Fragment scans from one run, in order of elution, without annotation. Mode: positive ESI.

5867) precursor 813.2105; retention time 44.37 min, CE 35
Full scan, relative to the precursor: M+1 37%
• 271.0681 → 53
• 433.2031 → 6
• 475.2130 → 3
• 519.2228 → 100
• 565.2319 → 4
• 651.1734 → 72
• 727.2219 → 3

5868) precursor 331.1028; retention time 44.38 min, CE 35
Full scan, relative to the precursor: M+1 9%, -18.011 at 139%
• 137.9515 → 2
• 169.0275 → 2
• 206.9932 → 2
• 209.0451 → 85
• 229.1713 → 4
• 243.1389 → 3
• 253.0508 → 3
• 267.1605 → 3
• 285.1829 → 93
• 289.9062 → 3
• 313.1824 → 100
• 314.1730 → 2

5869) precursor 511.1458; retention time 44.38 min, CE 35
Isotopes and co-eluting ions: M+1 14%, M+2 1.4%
• 191.0725 → 3
• 245.1259 → 100
• 263.1541 → 45
• 335.2441 → 5
• 445.9607 → 3
• 467.4951 → 4
• 493.1555 → 98

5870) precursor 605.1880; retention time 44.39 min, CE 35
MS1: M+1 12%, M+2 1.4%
• 217.0648 → 6
• 251.1020 → 3
• 268.8117 → 3
• 300.7087 → 3
• 339.1795 → 9
• 357.1192 → 47
• 367.6700 → 6
• 379.0744 → 3
• 415.2903 → 3
• 439.4265 → 3
• 447.1030 → 4
• 456.2299 → 3
• 475.5112 → 8
• 488.3192 → 3
• 507.8465 → 4
• 516.3466 → 6
• 518.9041 → 3
• 523.8143 → 8
• 524.6396 → 5
• 528.8089 → 3
• 530.6407 → 4
• 538.9538 → 3
• 540.7209 → 16
• 543.3547 → 6
• 550.5360 → 7
• 560.8019 → 9
• 561.5505 → 6
• 564.3211 → 4
• 567.9086 → 4
• 569.1063 → 12
• 574.8056 → 4
• 581.3663 → 15
• 583.3256 → 4
• 587.2451 → 100
• 587.8615 → 4
• 589.0087 → 17

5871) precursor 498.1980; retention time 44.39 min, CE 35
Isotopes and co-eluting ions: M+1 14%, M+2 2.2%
• 151.0859 → 11
• 169.0576 → 20
• 179.9100 → 3
• 231.0811 → 5
• 253.0406 → 9
• 285.2780 → 3
• 313.0818 → 100
• 331.9518 → 4
• 335.9110 → 5
• 360.3070 → 7
• 375.2663 → 4
• 395.7024 → 4
• 397.2482 → 7
• 402.0775 → 14
• 415.2759 → 5
• 417.1710 → 4
• 427.1763 → 4
• 432.1718 → 11
• 437.0103 → 8
• 438.9439 → 11
• 440.3897 → 4
• 454.4258 → 3
• 455.1963 → 6
• 461.3710 → 3
• 463.2379 → 27
• 476.2650 → 5
• 479.4355 → 8
• 480.7315 → 19
• 481.4385 → 48
• 489.4853 → 12

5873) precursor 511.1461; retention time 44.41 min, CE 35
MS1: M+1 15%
• 191.1524 → 3
• 245.0820 → 100
• 263.1285 → 47
• 335.2839 → 5
• 453.2397 → 2
• 493.1585 → 100

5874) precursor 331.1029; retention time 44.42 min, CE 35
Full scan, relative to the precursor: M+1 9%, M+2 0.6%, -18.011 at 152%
• 168.9515 → 2
• 191.0643 → 4
• 209.1138 → 60
• 267.1442 → 3
• 285.1335 → 59
• 313.1055 → 100

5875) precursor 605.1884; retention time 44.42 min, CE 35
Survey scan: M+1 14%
• 205.2164 → 3
• 277.3123 → 4
• 307.3603 → 2
• 317.1711 → 3
• 339.3608 → 16
• 349.3268 → 2
• 357.2809 → 46
• 401.3054 → 2
• 406.3549 → 4
• 407.7424 → 3
• 409.4165 → 4
• 415.1656 → 2
• 417.1689 → 2
• 425.4695 → 3
• 439.3909 → 2
• 443.2688 → 4
• 451.4871 → 3
• 455.3094 → 4
• 456.4776 → 4
• 457.3987 → 5
• 475.0126 → 12
• 518.1166 → 6
• 522.8467 → 4
• 529.3219 → 4
• 540.8448 → 15
• 542.9120 → 4
• 550.1916 → 3
• 551.5259 → 3
• 558.3432 → 4
• 564.1916 → 2
• 567.6552 → 3
• 569.1711 → 20
• 574.9091 → 6
• 584.2311 → 2
• 587.2071 → 100
• 596.4249 → 8

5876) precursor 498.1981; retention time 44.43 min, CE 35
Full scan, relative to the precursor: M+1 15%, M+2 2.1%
• 150.9995 → 15
• 169.0558 → 36
• 207.0543 → 7
• 242.1087 → 3
• 254.2280 → 2
• 273.1719 → 4
• 278.2315 → 4
• 294.3439 → 4
• 313.1610 → 100
• 331.3936 → 6
• 381.3053 → 5
• 382.2218 → 5
• 402.4399 → 3
• 408.1861 → 6
• 415.2019 → 13
• 421.4348 → 4
• 432.2928 → 6
• 432.9989 → 16
• 434.9901 → 4
• 437.1587 → 7
• 439.2615 → 7
• 453.6942 → 11
• 461.0702 → 5
• 476.4808 → 3
• 479.4010 → 27
• 480.3567 → 14
• 481.1894 → 40
• 483.2713 → 4
• 489.0805 → 11

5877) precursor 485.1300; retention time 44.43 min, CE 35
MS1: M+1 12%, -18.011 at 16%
• 194.9327 → 3
• 225.2825 → 3
• 236.2927 → 5
• 287.1597 → 4
• 304.3141 → 3
• 310.8014 → 4
• 313.2214 → 10
• 317.1995 → 5
• 335.1376 → 15
• 336.1577 → 4
• 345.1704 → 6
• 355.2527 → 10
• 361.1193 → 4
• 373.2462 → 4
• 397.2796 → 4
• 410.5038 → 10
• 412.4845 → 4
• 418.9992 → 10
• 419.8121 → 19
• 420.5059 → 8
• 421.9157 → 20
• 423.2283 → 25
• 436.7741 → 4
• 438.7192 → 8
• 439.3399 → 6
• 441.2918 → 14
• 449.4993 → 25
• 453.0331 → 4
• 457.2356 → 4
• 457.9793 → 8
• 466.4142 → 27
• 467.4082 → 100
• 475.4152 → 11
• 476.3563 → 6

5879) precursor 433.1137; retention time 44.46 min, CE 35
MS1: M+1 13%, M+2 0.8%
• 185.0700 → 3
• 271.1409 → 100
• 415.0667 → 13
• 423.3328 → 2

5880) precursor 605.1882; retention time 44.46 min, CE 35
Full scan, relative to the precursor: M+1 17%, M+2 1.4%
• 258.9609 → 2
• 298.3505 → 4
• 311.0952 → 3
• 313.3040 → 3
• 322.8536 → 2
• 331.0849 → 3
• 357.1183 → 77
• 381.3744 → 3
• 385.1321 → 3
• 403.4472 → 3
• 423.1461 → 3
• 439.3923 → 5
• 440.3005 → 3
• 443.2745 → 8
• 455.4031 → 3
• 457.3198 → 5
• 468.3209 → 3
• 475.4397 → 4
• 515.7567 → 2
• 527.3917 → 3
• 529.2943 → 9
• 531.3405 → 3
• 533.2463 → 6
• 540.4987 → 24
• 545.0882 → 2
• 554.8835 → 4
• 564.1668 → 4
• 568.2296 → 3
• 569.2296 → 13
• 570.1487 → 3
• 574.5311 → 3
• 582.8630 → 4
• 584.1859 → 4
• 586.2139 → 26
• 587.2075 → 100
• 587.9252 → 4

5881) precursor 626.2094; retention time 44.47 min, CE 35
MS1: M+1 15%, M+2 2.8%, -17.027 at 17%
• 218.9084 → 6
• 241.0740 → 3
• 245.3034 → 3
• 247.1346 → 100
• 264.9859 → 33
• 282.8353 → 25
• 317.9476 → 3
• 335.2562 → 2
• 376.9999 → 6
• 382.1470 → 4
• 409.4153 → 3
• 429.4376 → 3
• 442.2147 → 3
• 444.4159 → 47
• 445.0857 → 12
• 450.1443 → 5
• 451.2982 → 4
• 462.4035 → 5
• 478.4604 → 3
• 482.0870 → 4
• 483.5099 → 4
• 501.4727 → 4
• 510.2547 → 3
• 532.8852 → 5
• 553.7592 → 3
• 562.5807 → 3
• 591.5789 → 5
• 608.2851 → 22
• 609.6615 → 2
• 617.2176 → 11

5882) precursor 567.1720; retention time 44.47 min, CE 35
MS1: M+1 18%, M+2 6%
• 177.0051 → 5
• 190.9409 → 13
• 271.2609 → 9
• 272.1235 → 14
• 273.1725 → 10
• 299.1248 → 4
• 306.8926 → 4
• 315.1823 → 25
• 330.3156 → 22
• 348.1502 → 4
• 361.3199 → 8
• 369.0836 → 6
• 384.0454 → 6
• 404.2216 → 40
• 405.1594 → 100
• 433.1376 → 10
• 434.1835 → 25
• 435.1373 → 39
• 436.1627 → 72
• 437.2097 → 14
• 446.9553 → 6
• 459.0432 → 4
• 460.4377 → 7
• 462.5156 → 5
• 473.2545 → 4
• 490.2306 → 15
• 491.3501 → 13
• 501.4139 → 10
• 505.1490 → 6
• 531.3268 → 4
• 534.2546 → 20
• 535.3043 → 6
• 545.1862 → 9
• 548.4364 → 40
• 549.3047 → 49
• 557.3109 → 12

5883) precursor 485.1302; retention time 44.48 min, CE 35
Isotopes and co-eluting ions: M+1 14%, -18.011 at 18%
• 149.9221 → 3
• 201.1048 → 2
• 202.0487 → 3
• 221.1394 → 3
• 222.0435 → 3
• 313.2798 → 3
• 317.2278 → 5
• 318.1580 → 3
• 319.2144 → 9
• 336.1984 → 3
• 345.4068 → 6
• 351.0964 → 6
• 355.1653 → 5
• 379.2834 → 4
• 380.1572 → 3
• 381.4158 → 6
• 397.2021 → 2
• 398.4169 → 5
• 408.4093 → 3
• 411.3241 → 4
• 414.4571 → 5
• 422.4320 → 3
• 423.3029 → 11
• 426.3401 → 7
• 441.0806 → 29
• 447.9868 → 3
• 449.0174 → 3
• 451.3997 → 4
• 466.3598 → 31
• 467.3653 → 100
• 475.9293 → 7

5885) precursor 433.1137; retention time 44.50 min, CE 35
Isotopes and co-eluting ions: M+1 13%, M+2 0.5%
• 185.1032 → 3
• 271.1476 → 100
• 397.1822 → 2
• 415.3065 → 9

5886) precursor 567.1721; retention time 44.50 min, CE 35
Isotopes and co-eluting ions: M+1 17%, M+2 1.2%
• 271.2210 → 17
• 272.0980 → 23
• 273.2080 → 15
• 315.2050 → 27
• 318.1949 → 4
• 329.1879 → 13
• 330.2206 → 7
• 331.1009 → 11
• 369.0881 → 14
• 379.3869 → 4
• 387.2149 → 5
• 390.1857 → 7
• 391.4188 → 10
• 403.1064 → 12
• 404.0400 → 24
• 405.0713 → 100
• 417.2777 → 8
• 434.5225 → 32
• 435.2278 → 43
• 436.1842 → 27
• 437.1490 → 14
• 459.0802 → 6
• 460.1056 → 5
• 463.1448 → 7
• 491.2912 → 6
• 501.4297 → 10
• 513.2440 → 5
• 515.9149 → 4
• 523.3706 → 9
• 526.7186 → 5
• 530.3853 → 12
• 536.3441 → 7
• 539.9568 → 4
• 541.8803 → 8
• 548.1945 → 32
• 549.0456 → 55

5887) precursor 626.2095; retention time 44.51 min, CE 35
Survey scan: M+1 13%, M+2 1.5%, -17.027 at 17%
• 247.0712 → 100
• 248.9406 → 4
• 264.9216 → 28
• 282.8011 → 26
• 347.1898 → 2
• 434.3943 → 3
• 444.0180 → 17
• 444.8682 → 52
• 447.1583 → 2
• 450.0859 → 3
• 461.4466 → 3
• 494.4013 → 4
• 536.1522 → 3
• 545.5930 → 4
• 567.7715 → 5
• 591.2376 → 7
• 595.2589 → 2
• 604.6968 → 3
• 607.4874 → 6
• 608.4772 → 17
• 616.9098 → 2

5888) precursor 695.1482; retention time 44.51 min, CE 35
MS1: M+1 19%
• 271.0896 → 100
• 313.2082 → 3
• 475.2759 → 2
• 501.0696 → 2
• 519.1991 → 21
• 609.1611 → 21
• 651.0943 → 4
• 677.1592 → 4

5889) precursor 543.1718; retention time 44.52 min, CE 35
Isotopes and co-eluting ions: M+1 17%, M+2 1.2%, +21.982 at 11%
• 214.9320 → 7
• 276.9150 → 7
• 291.2438 → 4
• 295.1030 → 7
• 314.2451 → 5
• 333.0773 → 9
• 355.8202 → 6
• 363.1893 → 9
• 367.1719 → 6
• 381.2687 → 17
• 399.3698 → 4
• 439.3024 → 8
• 444.0732 → 8
• 444.8525 → 4
• 461.1013 → 5
• 461.7443 → 6
• 468.3983 → 6
• 469.5170 → 29
• 478.0776 → 55
• 478.9279 → 6
• 488.5922 → 5
• 492.4451 → 4
• 495.1360 → 8
• 499.3523 → 23
• 505.5707 → 15
• 506.4706 → 14
• 507.2386 → 24
• 511.2590 → 6
• 516.2447 → 6
• 518.1304 → 11
• 523.5418 → 6
• 524.7273 → 30
• 525.3914 → 100
• 527.3755 → 15
• 533.6682 → 37
• 534.5051 → 10

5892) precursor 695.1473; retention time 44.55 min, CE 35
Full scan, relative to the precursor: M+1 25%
• 271.0892 → 100
• 475.2989 → 2
• 519.1716 → 23
• 609.1247 → 22
• 651.1917 → 4
• 677.2946 → 7

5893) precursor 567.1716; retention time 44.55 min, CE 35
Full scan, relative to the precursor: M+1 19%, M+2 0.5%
• 271.2789 → 5
• 272.0938 → 21
• 273.0755 → 13
• 278.2488 → 5
• 295.2737 → 3
• 315.1340 → 19
• 319.1887 → 7
• 329.2194 → 12
• 369.1758 → 24
• 384.1837 → 3
• 387.1996 → 6
• 391.2153 → 3
• 405.2123 → 100
• 417.1036 → 13
• 418.0733 → 4
• 433.2902 → 4
• 434.3890 → 26
• 435.1691 → 41
• 436.2002 → 5
• 437.2132 → 5
• 454.2466 → 3
• 459.0954 → 12
• 471.5087 → 3
• 501.8123 → 4
• 521.5908 → 11
• 523.3447 → 5
• 529.4313 → 3
• 531.1682 → 15
• 535.2999 → 3
• 545.5562 → 3
• 548.4387 → 18
• 549.3337 → 41
• 551.3730 → 7
• 555.1230 → 7
• 557.2569 → 11
• 558.0938 → 8

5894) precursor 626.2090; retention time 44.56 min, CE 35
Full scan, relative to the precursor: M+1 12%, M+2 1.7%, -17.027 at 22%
• 181.2284 → 3
• 241.2794 → 5
• 247.0851 → 100
• 263.1842 → 3
• 265.1302 → 42
• 283.0599 → 34
• 291.1955 → 3
• 307.1824 → 2
• 328.3835 → 6
• 431.1495 → 3
• 432.5065 → 3
• 439.3365 → 3
• 444.3130 → 41
• 444.9578 → 39
• 447.0016 → 8
• 453.1879 → 3
• 454.2091 → 6
• 461.1782 → 3
• 470.3801 → 3
• 476.1636 → 4
• 477.3481 → 5
• 479.3685 → 3
• 496.0449 → 3
• 510.3424 → 4
• 518.4890 → 4
• 528.8350 → 3
• 534.2193 → 4
• 561.4318 → 6
• 580.3404 → 5
• 581.1533 → 3
• 585.3778 → 3
• 586.2601 → 4
• 591.1985 → 7
• 596.1895 → 3
• 608.3423 → 26
• 616.9039 → 4

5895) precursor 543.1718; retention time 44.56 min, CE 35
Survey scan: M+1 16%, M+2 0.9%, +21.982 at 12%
• 177.1492 → 7
• 219.0175 → 8
• 245.2146 → 13
• 311.0142 → 17
• 333.2412 → 29
• 338.3096 → 8
• 348.3702 → 14
• 361.6948 → 19
• 363.3373 → 12
• 378.3314 → 10
• 381.2380 → 20
• 394.9167 → 12
• 411.3016 → 14
• 423.1833 → 9
• 453.4032 → 11
• 456.2476 → 9
• 460.4882 → 13
• 468.2662 → 7
• 469.1987 → 67
• 470.0710 → 15
• 471.4290 → 8
• 478.2418 → 23
• 481.4621 → 18
• 499.3144 → 31
• 507.0517 → 11
• 509.9868 → 13
• 512.4548 → 14
• 518.2834 → 20
• 518.9634 → 9
• 524.6967 → 67
• 525.3356 → 100
• 526.3889 → 12
• 527.3126 → 36
• 531.0533 → 14
• 533.9968 → 39
• 534.8044 → 12

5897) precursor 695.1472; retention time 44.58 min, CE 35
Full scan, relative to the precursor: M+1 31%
• 271.1516 → 100
• 433.1859 → 3
• 519.2130 → 22
• 609.2103 → 26
• 651.2421 → 4
• 677.2326 → 5

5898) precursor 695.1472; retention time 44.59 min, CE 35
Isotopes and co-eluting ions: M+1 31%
• 271.0775 → 100
• 272.0863 → 14
• 433.1052 → 3
• 475.2686 → 2
• 501.1806 → 2
• 519.1685 → 22
• 520.2287 → 5
• 609.1660 → 22
• 610.1464 → 5
• 651.2218 → 4
• 677.2740 → 4

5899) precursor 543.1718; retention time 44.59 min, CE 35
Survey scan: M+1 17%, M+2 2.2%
• 192.0711 → 4
• 263.1560 → 4
• 339.1196 → 5
• 365.2144 → 5
• 381.3422 → 13
• 395.2722 → 9
• 413.1888 → 7
• 423.0883 → 3
• 426.9295 → 3
• 453.2603 → 6
• 466.1241 → 4
• 467.1953 → 8
• 468.1207 → 16
• 469.4229 → 9
• 477.3499 → 31
• 478.3925 → 4
• 481.8111 → 4
• 484.4000 → 8
• 489.3256 → 5
• 492.1352 → 6
• 496.1998 → 4
• 499.4797 → 11
• 506.1860 → 3
• 507.0936 → 7
• 507.7656 → 4
• 509.6651 → 5
• 512.3250 → 4
• 515.5099 → 4
• 517.4678 → 5
• 518.2134 → 4
• 523.3123 → 3
• 524.3536 → 13
• 525.2143 → 100
• 527.2612 → 15
• 534.2559 → 26
• 537.5634 → 9

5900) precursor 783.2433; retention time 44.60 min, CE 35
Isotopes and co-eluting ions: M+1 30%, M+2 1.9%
• 255.0105 → 4
• 271.1852 → 57
• 284.3355 → 4
• 285.2972 → 3
• 307.0744 → 6
• 398.2808 → 4
• 403.1247 → 7
• 426.2526 → 3
• 433.2348 → 12
• 439.9351 → 4
• 483.0778 → 3
• 497.2514 → 3
• 517.3796 → 4
• 519.1514 → 30
• 530.4926 → 4
• 535.2821 → 14
• 589.5178 → 3
• 593.2795 → 3
• 595.4534 → 6
• 606.5340 → 3
• 618.4938 → 4
• 635.4208 → 3
• 651.0760 → 100
• 651.7088 → 6
• 653.2449 → 13
• 692.4089 → 10
• 709.1898 → 4
• 723.8321 → 4
• 737.5040 → 4
• 747.4608 → 4
• 750.0081 → 8
• 751.7176 → 8
• 752.3209 → 4
• 764.2590 → 9
• 765.2259 → 42
• 771.0854 → 6

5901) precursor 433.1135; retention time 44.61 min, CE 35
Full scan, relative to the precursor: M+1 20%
• 139.0726 → 3
• 156.9320 → 3
• 167.1051 → 11
• 171.0841 → 2
• 173.0505 → 2
• 185.0890 → 17
• 227.1702 → 4
• 271.0831 → 100
• 272.1202 → 68
• 276.8684 → 3
• 301.1514 → 2
• 329.1773 → 3
• 353.3487 → 2
• 368.3936 → 5
• 371.0515 → 5
• 387.0682 → 3
• 389.1225 → 4
• 389.8862 → 2
• 397.2577 → 6
• 398.1728 → 4
• 399.0808 → 3
• 415.1696 → 35
• 416.1691 → 17
• 424.2682 → 3
• 425.3524 → 6

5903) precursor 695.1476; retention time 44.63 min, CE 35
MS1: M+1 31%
• 271.0735 → 100
• 272.1081 → 13
• 313.1512 → 2
• 433.0883 → 3
• 475.1417 → 2
• 519.1279 → 24
• 520.2270 → 5
• 609.1304 → 23
• 610.1528 → 6
• 651.1758 → 5
• 677.1594 → 5

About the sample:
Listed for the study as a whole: Petroselinum crispum, blank sample
Instrument: LTQ-FT (Thermo Fisher Scientific)
Sample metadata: tissue: root; organism: Petroselinum crispum; cultivar: Paramount; treatment: cultivation shelf grown, 15N labeled
Title: LC-MS analysis of parsley
